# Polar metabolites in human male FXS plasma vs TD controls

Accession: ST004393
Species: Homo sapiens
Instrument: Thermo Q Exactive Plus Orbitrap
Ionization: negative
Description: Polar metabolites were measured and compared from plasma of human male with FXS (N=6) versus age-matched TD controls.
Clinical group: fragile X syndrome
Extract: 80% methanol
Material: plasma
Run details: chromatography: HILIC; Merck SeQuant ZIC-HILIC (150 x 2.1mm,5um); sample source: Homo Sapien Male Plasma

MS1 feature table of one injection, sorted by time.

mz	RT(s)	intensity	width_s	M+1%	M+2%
154.983	232	7.5e4	23	-	-
160.070	232	7.0e4	7	-	-
162.019	232	6.8e4	9	-	-
188.082	233	7.2e4	7	-	-
333.008	233	6.9e4	12	-	-
99.044	235	8.7e4	19	-	-
189.089	235	8.1e4	6	-	-
220.083	235	6.9e4	9	-	-
119.043	235	6.7e4	6	-	-
257.079	236	7.6e4	49	-	-
179.034	238	2.7e5	17	-	-
136.990	238	2.2e5	17	-	-
137.023	238	9.0e4	22	-	-
165.055	238	7.1e4	7	-	-
107.049	240	1.2e5	23	-	-
140.034	240	9.0e4	46	-	-
168.049	240	8.2e4	43	-	-
378.032	240	8.0e4	17	-	-
167.045	242	1.7e5	29	-	-
146.046	242	1.3e5	9	-	-
100.998	242	1.3e5	23	-	-
186.041	242	1.1e5	20	-	-
219.088	242	9.4e4	14	-	-
160.070	242	9.3e4	7	-	-
165.066	242	9.2e4	10	-	-
140.071	242	8.9e4	12	-	-
214.109	242	8.1e4	7	-	-
229.144	242	7.8e4	23	-	-
129.038	242	7.8e4	19	-	-
207.088	242	7.7e4	6	-	-
141.029	242	7.6e4	6	-	-
137.054	242	7.6e4	9	-	-
187.098	242	7.4e4	13	-	-
215.068	242	7.2e4	7	-	-
302.115	242	7.2e4	22	-	-
73.016	242	6.9e4	7	-	-
226.084	242	6.7e4	9	-	-
133.059	243	3.5e5	110	-	-
115.050	243	1.6e5	47	-	-
335.650	243	9.3e4	20	26	-
125.071	243	8.6e4	17	-	-
149.071	243	8.3e4	12	-	-
154.086	243	7.6e4	16	-	-
139.039	243	7.0e4	10	-	-
120.032	243	6.9e4	17	-	-
96.984	245	1.0e5	101	-	-
241.144	245	9.0e4	50	-	-
103.998	245	8.9e4	52	-	-
92.013	245	7.0e4	7	-	-
106.980	246	5.1e5	152	-	-
139.003	246	7.8e4	7	-	-
216.052	246	7.2e4	6	-	-
185.111	248	1.1e5	112	-	-
121.003	248	1.1e5	59	-	-
195.905	249	1.1e5	45	-	-
187.081	249	9.7e4	36	-	-
119.060	251	3.4e5	29	-	-
174.066	251	3.1e5	29	-	-
135.066	251	3.1e5	22	-	-
117.020	251	2.7e5	7	-	-
203.093	251	2.5e5	37	-	-
176.057	251	2.3e5	22	-	-
199.073	251	2.1e5	33	-	-
115.014	251	2.0e5	22	-	-
140.045	251	2.0e5	56	-	-
169.051	251	1.9e5	32	-	-
176.082	251	1.9e5	77	-	-
188.093	251	1.7e5	29	-	-
108.032	251	1.6e5	36	-	-
117.045	251	1.5e5	36	-	-
104.024	251	1.5e5	30	-	-
218.068	251	1.5e5	39	-	-
217.073	251	1.4e5	26	-	-
154.061	251	1.3e5	17	-	-
126.030	251	1.2e5	12	-	-
219.088	251	1.2e5	64	-	-
189.041	251	1.2e5	40	-	-
138.019	251	1.1e5	69	-	-
121.059	251	1.1e5	24	-	-
84.019	251	1.1e5	19	-	-
217.084	251	1.1e5	19	-	-
206.068	251	9.7e4	14	-	-
148.070	251	9.5e4	12	-	-
187.098	251	9.3e4	6	-	-
181.051	251	9.3e4	10	-	-
178.072	251	9.2e4	76	-	-
149.082	251	9.1e4	19	-	-
170.072	251	8.9e4	9	-	-
199.081	251	8.6e4	7	-	-
254.105	251	8.4e4	90	-	-
152.082	251	8.2e4	20	-	-
124.014	251	8.2e4	17	-	-
271.095	251	7.3e4	20	-	-
204.052	251	7.2e4	6	-	-
194.056	251	6.9e4	9	-	-
256.095	251	6.7e4	6	-	-
147.030	252	2.4e5	22	-	-
197.083	252	1.4e5	29	-	-
95.060	252	1.3e5	107	-	-
137.046	252	1.3e5	19	-	-
